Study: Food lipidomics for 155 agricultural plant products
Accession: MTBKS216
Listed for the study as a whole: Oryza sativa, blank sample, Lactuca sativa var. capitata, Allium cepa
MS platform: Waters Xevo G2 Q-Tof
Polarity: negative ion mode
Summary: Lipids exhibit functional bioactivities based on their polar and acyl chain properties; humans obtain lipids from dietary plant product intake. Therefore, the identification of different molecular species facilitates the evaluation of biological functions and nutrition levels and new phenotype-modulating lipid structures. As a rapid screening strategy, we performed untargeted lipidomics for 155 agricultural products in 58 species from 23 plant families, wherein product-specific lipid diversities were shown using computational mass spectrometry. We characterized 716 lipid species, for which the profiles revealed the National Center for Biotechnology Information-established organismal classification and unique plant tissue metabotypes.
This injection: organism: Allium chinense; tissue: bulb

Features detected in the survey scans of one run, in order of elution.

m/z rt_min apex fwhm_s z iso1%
101.931 10.24 2.2e2 2 - -
182.836 10.24 2.2e2 4 - -
318.720 10.25 2.3e2 2 - -
299.200 10.25 6.8e2 3 - -
159.887 10.26 2.6e2 3 - -
255.826 10.26 2.6e2 2 - -
142.888 10.26 1.9e2 3 - -
146.965 10.26 6.1e2 2 - -
696.469 10.26 3.1e2 5 - -
134.030 10.26 2.4e2 1 - -
185.910 10.27 1.8e2 2 - -
320.236 10.27 2.4e2 1 - -
195.811 10.28 4.9e2 4 - -
107.021 10.28 2.0e2 2 - -
109.041 10.28 6.1e2 3 - -
430.632 10.28 1.8e2 4 - -
243.896 10.29 3.1e2 2 - -
674.483 10.29 2.5e2 2 - -
201.956 10.29 1.9e2 3 - -
144.887 10.29 3.7e2 3 - -
159.968 10.30 2.9e2 1 - -
134.035 10.30 2.7e2 2 - -
146.964 10.30 4.8e2 1 - -
199.808 10.30 2.1e2 2 - -
221.845 10.31 1.8e2 2 - -
219.848 10.31 4.9e2 6 - -
263.884 10.31 4.5e2 1 - -
144.877 10.31 3.0e2 3 - -
243.958 10.31 2.6e2 2 - -
319.234 10.31 2.1e2 3 - -
485.282 10.31 1.8e2 2 - -
324.713 10.32 3.2e2 5 - -
139.004 10.32 2.8e2 3 - -
133.014 10.33 1.8e2 3 - -
138.022 10.33 2.3e2 3 - -
159.975 10.34 2.0e2 3 - -
106.041 10.35 5.0e2 2 - -
144.925 10.35 1.8e2 2 - -
322.714 10.35 4.4e2 3 - -
144.880 10.35 3.5e2 3 - -
